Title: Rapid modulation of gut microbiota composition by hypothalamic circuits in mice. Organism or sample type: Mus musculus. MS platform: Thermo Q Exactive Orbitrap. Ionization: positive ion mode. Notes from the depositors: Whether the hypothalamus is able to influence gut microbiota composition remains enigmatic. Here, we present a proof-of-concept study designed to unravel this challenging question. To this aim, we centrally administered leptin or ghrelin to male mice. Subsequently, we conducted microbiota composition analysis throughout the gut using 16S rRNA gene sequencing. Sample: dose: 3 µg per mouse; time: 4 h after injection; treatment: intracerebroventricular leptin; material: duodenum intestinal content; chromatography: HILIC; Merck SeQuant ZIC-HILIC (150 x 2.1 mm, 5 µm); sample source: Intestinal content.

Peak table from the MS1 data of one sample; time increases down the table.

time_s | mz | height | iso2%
464 | 348.1946 | 8.7e5 | -
464 | 60.0447 | 8.7e5 | -
464 | 318.1907 | 8.1e5 | -
464 | 101.0597 | 7.9e5 | -
464 | 114.0914 | 7.6e5 | -
464 | 376.2225 | 6.6e5 | -
464 | 314.2069 | 6.0e5 | -
464 | 768.5531 | 5.5e5 | -
464 | 83.0402 | 5.1e5 | -
464 | 495.2956 | 4.6e5 | -
464 | 194.0480 | 4.4e5 | -
464 | 508.3399 | 4.2e5 | -
464 | 64.0160 | 4.0e5 | -
464 | 501.2659 | 3.6e5 | -
464 | 83.0800 | 3.0e5 | -
464 | 274.1758 | 2.9e5 | -
464 | 76.0394 | 2.6e5 | -
464 | 195.1227 | 2.5e5 | -
464 | 408.3104 | 2.0e5 | -
464 | 139.1190 | 2.0e5 | -
464 | 120.0655 | 2.0e5 | -
464 | 188.0915 | 1.8e5 | -
464 | 84.0443 | 1.8e5 | -
464 | 120.1018 | 1.7e5 | -
464 | 445.2475 | 1.6e5 | -
464 | 115.0632 | 1.5e5 | -
464 | 61.0286 | 1.5e5 | -
464 | 113.0708 | 1.2e5 | -
464 | 96.0574 | 1.1e5 | -
464 | 108.0574 | 1.1e5 | -
464 | 97.0760 | 1.1e5 | -
464 | 300.2011 | 1.0e5 | -
464 | 282.2788 | 9.7e4 | -
464 | 134.0811 | 9.6e4 | -
464 | 123.0854 | 9.4e4 | -
464 | 870.5130 | 8.7e4 | -
464 | 103.9552 | 8.3e4 | -
468 | 160.0798 | 1.1e6 | -
468 | 233.1494 | 1.0e6 | -
468 | 204.1229 | 9.5e5 | -
468 | 160.1892 | 9.0e5 | -
468 | 102.0662 | 8.4e5 | -
468 | 160.1204 | 6.8e5 | -
468 | 759.5722 | 5.7e5 | -
468 | 203.1390 | 4.3e5 | -
468 | 497.2719 | 4.3e5 | -
468 | 304.1021 | 3.9e5 | -
468 | 360.1946 | 3.0e5 | -
468 | 447.2623 | 2.6e5 | -
468 | 139.0865 | 2.3e5 | -
468 | 310.1757 | 1.8e5 | -
468 | 373.2439 | 1.8e5 | -
468 | 115.0866 | 1.8e5 | -
468 | 201.1232 | 1.6e5 | -
468 | 505.3022 | 1.5e5 | -
468 | 158.1175 | 1.4e5 | -
468 | 119.0896 | 1.3e5 | -
468 | 143.0816 | 1.3e5 | -
468 | 316.2121 | 1.2e5 | -
468 | 200.1282 | 9.8e4 | -
468 | 106.0522 | 9.6e4 | -
468 | 507.3278 | 9.1e4 | -
468 | 155.1178 | 8.9e4 | -
468 | 69.0448 | 8.7e4 | -
468 | 93.0448 | 8.0e4 | -
468 | 150.0775 | 7.9e4 | -
468 | 127.0502 | 7.9e4 | -
468 | 142.0862 | 7.8e4 | -
468 | 131.5334 | 7.5e4 | -
468 | 117.1023 | 5.5e4 | -
468 | 137.0710 | 5.1e4 | -
471 | 493.2803 | 1.1e6 | -
471 | 394.1791 | 7.7e5 | -
471 | 136.0756 | 3.3e5 | -
471 | 332.2064 | 2.7e5 | -
471 | 187.1077 | 2.5e5 | -
471 | 459.3173 | 2.3e5 | -
471 | 371.3265 | 2.1e5 | -
471 | 259.1649 | 2.0e5 | -
471 | 243.1338 | 2.0e5 | -
471 | 83.0516 | 1.8e5 | -
471 | 83.0683 | 1.6e5 | -
471 | 163.0616 | 1.4e5 | -
471 | 129.1021 | 1.2e5 | -
471 | 138.0551 | 1.1e5 | -
471 | 62.0432 | 8.0e4 | -
471 | 147.0764 | 7.7e4 | -
471 | 92.0368 | 6.1e4 | -
471 | 62.0369 | 5.9e4 | -
471 | 80.0368 | 5.4e4 | -
474 | 206.0447 | 1.6e6 | -
474 | 343.2951 | 9.0e5 | -
474 | 79.0291 | 5.9e5 | -
474 | 449.2754 | 4.6e5 | -
474 | 67.0418 | 4.5e5 | -
474 | 268.1037 | 4.5e5 | -
474 | 138.0913 | 4.1e5 | -
474 | 141.1135 | 4.1e5 | -
474 | 88.0392 | 4.0e5 | -
474 | 542.3544 | 2.5e5 | -
474 | 264.1457 | 1.9e5 | -
474 | 500.3440 | 1.6e5 | -
474 | 295.1650 | 1.5e5 | -
474 | 111.0553 | 1.2e5 | -
474 | 124.0871 | 8.1e4 | -
474 | 100.1120 | 7.0e4 | -
474 | 117.1103 | 6.7e4 | -
474 | 237.1233 | 5.7e4 | -
477 | 118.0862 | 1.8e6 | -
477 | 401.2754 | 1.7e6 | -
477 | 316.1751 | 1.4e6 | -
477 | 88.0757 | 1.3e6 | -
477 | 122.0270 | 1.0e6 | -
477 | 758.5688 | 1.0e6 | -
477 | 182.9851 | 8.6e5 | -
477 | 110.0200 | 7.7e5 | -
477 | 215.1388 | 6.6e5 | -
477 | 435.2598 | 4.3e5 | -
477 | 433.2470 | 3.5e5 | -
477 | 425.2752 | 3.3e5 | -
477 | 445.3020 | 2.9e5 | -
477 | 156.1382 | 2.0e5 | -
477 | 486.3283 | 1.6e5 | -
477 | 125.0709 | 1.5e5 | -
477 | 155.0814 | 1.4e5 | -
477 | 79.9898 | 1.4e5 | -
477 | 169.0971 | 1.2e5 | -
477 | 185.1284 | 1.2e5 | -
477 | 345.1764 | 1.2e5 | -
477 | 102.1277 | 1.1e5 | -
477 | 532.3135 | 1.0e5 | -
477 | 184.9855 | 9.2e4 | -
477 | 151.0964 | 8.8e4 | -
477 | 152.0819 | 5.6e4 | -
477 | 131.1179 | 5.5e4 | -
480 | 130.1087 | 1.7e6 | -
480 | 72.0809 | 1.6e6 | -
480 | 130.1226 | 1.4e6 | -
480 | 597.2871 | 1.0e6 | -
480 | 181.0971 | 6.7e5 | -
480 | 512.3444 | 5.5e5 | -
480 | 124.0757 | 2.5e5 | -
480 | 760.5790 | 2.0e5 | -
480 | 194.1175 | 1.5e5 | -
480 | 146.0812 | 1.4e5 | -
480 | 388.2537 | 1.1e5 | -
480 | 81.0422 | 9.8e4 | -
480 | 112.0757 | 9.2e4 | -
480 | 75.0998 | 8.3e4 | -
480 | 318.2017 | 8.0e4 | -
480 | 197.0008 | 7.9e4 | -
480 | 195.0877 | 7.6e4 | -
480 | 772.5473 | 7.3e4 | -
480 | 162.0760 | 7.0e4 | -
480 | 110.5217 | 6.7e4 | -
480 | 106.0525 | 6.3e4 | -
480 | 157.0972 | 6.3e4 | -
480 | 219.1340 | 5.2e4 | -
484 | 304.1661 | 1.8e6 | -
484 | 60.0811 | 1.6e6 | -
484 | 792.5877 | 6.1e5 | -
484 | 408.2488 | 4.0e5 | -
484 | 334.1790 | 3.6e5 | -
484 | 152.0565 | 2.1e5 | -
484 | 488.2295 | 1.4e5 | -
484 | 224.0115 | 1.0e5 | -
484 | 140.0818 | 8.6e4 | -
487 | 413.2755 | 9.9e5 | -
487 | 346.2332 | 8.1e5 | -
487 | 794.6047 | 5.5e5 | -
487 | 473.2967 | 4.2e5 | -
487 | 169.1334 | 1.2e5 | -
487 | 544.3337 | 9.4e4 | -
490 | 387.2597 | 1.4e6 | -
490 | 796.5837 | 9.0e5 | -
490 | 350.2070 | 5.9e5 | -
490 | 336.1914 | 3.6e5 | -
490 | 76.0757 | 3.3e5 | -
490 | 431.2857 | 1.6e5 | -
494 | 217.1545 | 1.5e6 | -
494 | 768.5861 | 1.2e6 | -
494 | 263.1387 | 6.7e5 | -
494 | 742.5736 | 3.7e5 | -
494 | 184.0647 | 1.2e5 | -
494 | 798.5945 | 1.1e5 | -
494 | 258.1085 | 9.5e4 | -
497 | 629.3860 | 1.4e6 | -
497 | 772.5849 | 1.4e6 | -
497 | 87.5102 | 6.9e5 | -
497 | 399.2597 | 5.8e5 | -
497 | 92.0020 | 3.8e5 | -
497 | 360.2122 | 3.7e5 | -
497 | 443.2860 | 2.6e5 | -
497 | 121.0647 | 2.1e5 | -
497 | 184.0725 | 1.6e5 | -
497 | 458.2975 | 4.9e4 | -
500 | 207.1127 | 1.6e6 | -
500 | 175.1100 | 1.3e6 | -
500 | 861.6678 | 1.1e6 | -
500 | 800.6150 | 5.1e5 | -
500 | 189.6402 | 3.5e5 | -
504 | 732.5527 | 7.8e5 | -
504 | 84.5077 | 3.4e5 | -
507 | 734.5716 | 2.1e6 | -
507 | 104.0998 | 1.5e6 | -
507 | 215.1391 | 1.4e6 | -
507 | 336.1924 | 1.0e6 | -
507 | 174.1126 | 7.7e5 | -
507 | 104.0913 | 4.7e5 | -
507 | 83.0395 | 1.9e5 | -
510 | 104.1137 | 1.9e6 | -
510 | 104.1012 | 1.6e6 | -
510 | 104.0991 | 1.4e6 | -
510 | 442.2664 | 1.1e6 | -
510 | 83.0565 | 2.8e5 | -
510 | 375.2325 | 1.0e5 | -
513 | 61.0399 | 1.5e6 | -
513 | 209.0919 | 9.7e5 | -
513 | 263.1962 | 9.6e5 | -
513 | 530.2983 | 9.2e5 | -
513 | 429.2709 | 9.0e5 | -
513 | 75.0310 | 6.7e5 | -
513 | 414.2348 | 5.9e5 | -
513 | 417.2335 | 5.8e5 | -
513 | 72.0807 | 5.3e5 | -
513 | 204.1122 | 5.0e5 | -
513 | 463.2547 | 4.4e5 | -
513 | 357.3552 | 1.3e5 | -
517 | 240.1017 | 1.8e6 | -
517 | 782.5693 | 1.2e6 | -
517 | 134.0811 | 1.1e6 | -
517 | 360.2124 | 7.9e5 | -
517 | 810.6005 | 7.7e5 | -
517 | 148.1332 | 7.6e5 | -
517 | 326.2074 | 6.5e5 | -
517 | 290.1598 | 4.7e5 | -
517 | 425.2755 | 4.0e5 | -
517 | 456.2803 | 3.9e5 | -
517 | 144.1021 | 3.1e5 | -
517 | 70.0651 | 3.0e5 | -
517 | 360.1915 | 2.5e5 | -
517 | 205.1197 | 2.4e5 | -
517 | 201.1233 | 2.2e5 | -
517 | 362.2173 | 2.1e5 | -
517 | 516.3017 | 1.9e5 | -
517 | 392.2177 | 1.9e5 | -
517 | 314.2072 | 1.6e5 | -
520 | 130.0975 | 2.0e6 | -
520 | 100.0756 | 1.6e6 | -
520 | 811.6675 | 1.5e6 | -
520 | 144.9821 | 1.3e6 | -
520 | 74.0964 | 1.3e6 | -
520 | 470.2968 | 1.3e6 | -
520 | 112.0505 | 1.0e6 | -
520 | 182.9851 | 8.0e5 | -
520 | 110.0200 | 7.4e5 | -
520 | 146.9803 | 6.2e5 | -
520 | 141.1135 | 6.1e5 | -
520 | 88.0757 | 6.0e5 | -
520 | 374.2284 | 4.3e5 | -
520 | 147.1145 | 3.9e5 | -
520 | 533.3260 | 3.8e5 | -
520 | 417.2704 | 3.6e5 | -
520 | 445.2650 | 3.3e5 | -
520 | 74.0600 | 2.4e5 | -
520 | 158.1174 | 2.4e5 | -
523 | 295.1649 | 1.3e6 | -
523 | 302.1494 | 1.3e6 | -
523 | 320.1633 | 1.2e6 | -
523 | 407.2282 | 8.8e5 | -
523 | 235.1107 | 7.7e5 | -
523 | 415.2545 | 7.1e5 | -
523 | 759.6340 | 6.4e5 | -
523 | 500.3074 | 4.5e5 | -
523 | 785.6506 | 4.2e5 | -
523 | 139.1146 | 4.1e5 | -
523 | 444.2814 | 3.0e5 | -
523 | 364.1886 | 2.2e5 | -
523 | 168.0767 | 2.2e5 | -
523 | 515.3182 | 2.0e5 | -
523 | 128.1070 | 1.8e5 | -
523 | 131.1179 | 1.3e5 | -
523 | 399.2963 | 1.2e5 | -
526 | 318.2018 | 2.1e6 | -
526 | 312.1912 | 1.9e6 | -
526 | 403.2545 | 1.7e6 | -
526 | 132.1435 | 1.7e6 | -
526 | 701.5581 | 1.4e6 | -
526 | 731.6054 | 1.4e6 | -
526 | 359.2283 | 1.1e6 | -
526 | 139.1133 | 7.6e5 | -
526 | 161.0919 | 7.1e5 | -
526 | 717.5891 | 6.9e5 | -
526 | 138.1219 | 6.4e5 | -
526 | 124.0586 | 2.7e5 | -
526 | 132.0779 | 2.2e5 | -
526 | 329.3240 | 2.2e5 | -
526 | 150.0774 | 2.0e5 | -
526 | 520.2780 | 1.3e5 | -
529 | 173.1284 | 1.6e6 | -
529 | 721.5847 | 1.1e6 | -
529 | 403.2002 | 8.4e5 | -
529 | 442.2656 | 7.6e5 | -
529 | 208.1001 | 7.3e5 | -
529 | 350.1740 | 5.9e5 | -
529 | 719.5683 | 4.9e5 | -
529 | 184.0643 | 2.6e5 | -
529 | 83.0569 | 2.2e5 | -
529 | 194.1176 | 2.1e5 | -
529 | 83.0559 | 2.0e5 | -
529 | 457.2648 | 1.9e5 | -
529 | 101.0710 | 9.8e4 | -
529 | 112.0756 | 8.6e4 | -
533 | 144.0808 | 2.0e6 | -
533 | 118.0651 | 1.2e6 | -
533 | 391.2005 | 6.5e5 | -
533 | 246.1332 | 5.8e5 | -
533 | 383.2285 | 5.5e5 | -
533 | 560.3076 | 3.2e5 | -
533 | 878.5329 | 2.5e5 | -
533 | 474.2920 | 1.8e5 | -
533 | 401.2389 | 8.7e4 | -
536 | 417.2341 | 1.2e6 | -
536 | 189.1233 | 1.1e6 | -
536 | 276.1439 | 1.0e6 | -
536 | 184.0723 | 8.3e5 | -
536 | 481.3478 | 8.1e5 | -
536 | 186.1124 | 7.9e5 | -
536 | 114.0550 | 7.7e5 | -
536 | 389.2393 | 7.6e5 | -
536 | 346.1968 | 7.0e5 | -
536 | 72.0808 | 5.6e5 | -
536 | 352.1865 | 5.3e5 | -
536 | 413.3115 | 4.2e5 | -
536 | 176.1280 | 3.8e5 | -
536 | 359.1031 | 2.7e5 | -
536 | 431.2498 | 2.7e5 | -
536 | 455.2242 | 2.2e5 | -
536 | 306.1478 | 2.0e5 | -
536 | 128.0705 | 1.5e5 | -
536 | 344.2275 | 1.1e5 | -
539 | 274.1757 | 1.3e6 | -
539 | 659.3395 | 1.0e6 | -
539 | 223.1075 | 7.5e5 | -
539 | 433.2655 | 5.3e5 | -
539 | 171.1127 | 4.4e5 | -
539 | 190.1073 | 3.2e5 | -
539 | 171.1491 | 2.4e5 | -
539 | 83.0662 | 9.8e4 | -
542 | 512.3074 | 6.6e5 | -
542 | 387.2238 | 2.3e5 | -
542 | 131.0815 | 1.6e5 | -
542 | 83.0654 | 1.6e5 | -
542 | 393.2129 | 1.1e5 | -
542 | 372.3104 | 6.6e4 | -
546 | 518.3239 | 1.7e6 | -
546 | 162.0760 | 1.1e6 | -
546 | 630.3080 | 6.2e5 | -
546 | 508.3402 | 4.1e5 | -
546 | 84.0663 | 1.1e5 | -
549 | 138.0486 | 1.4e6 | -
549 | 104.0528 | 1.2e6 | -
549 | 158.0679 | 1.1e6 | -
549 | 468.3083 | 9.7e5 | -
549 | 155.0686 | 9.7e5 | -
549 | 219.1338 | 9.0e5 | -
549 | 102.0550 | 6.3e5 | -
549 | 151.0553 | 4.7e5 | -
549 | 135.0275 | 4.5e5 | -
549 | 147.0765 | 2.7e5 | -
549 | 486.2912 | 2.6e5 | -
549 | 143.0814 | 1.7e5 | -
549 | 145.1335 | 1.2e5 | -
552 | 482.3602 | 2.0e6 | -
552 | 187.1077 | 7.3e5 | -
552 | 267.1336 | 6.7e5 | -
552 | 331.1973 | 3.8e5 | -
552 | 250.1282 | 3.8e5 | -
552 | 502.2869 | 2.7e5 | -
552 | 403.2181 | 1.7e5 | -
552 | 506.3592 | 1.4e5 | -
552 | 290.1704 | 1.1e5 | -
552 | 358.1718 | 1.1e5 | -
552 | 81.0468 | 1.1e5 | -
552 | 219.0797 | 8.2e4 | -
552 | 80.0369 | 6.3e4 | -
552 | 91.0583 | 6.0e4 | -
555 | 61.0399 | 1.0e6 | -
555 | 470.3335 | 2.8e5 | -
555 | 232.1178 | 8.7e4 | -
559 | 713.0664 | 8.9e5 | -
559 | 64.0160 | 7.8e5 | -
559 | 711.0692 | 7.6e5 | -
559 | 60.0811 | 4.6e5 | -
559 | 120.1367 | 4.2e5 | -
559 | 161.0920 | 4.1e5 | -
559 | 88.0636 | 3.1e5 | -
559 | 430.2655 | 3.1e5 | -
559 | 352.1864 | 3.0e5 | -
559 | 144.0655 | 3.0e5 | -
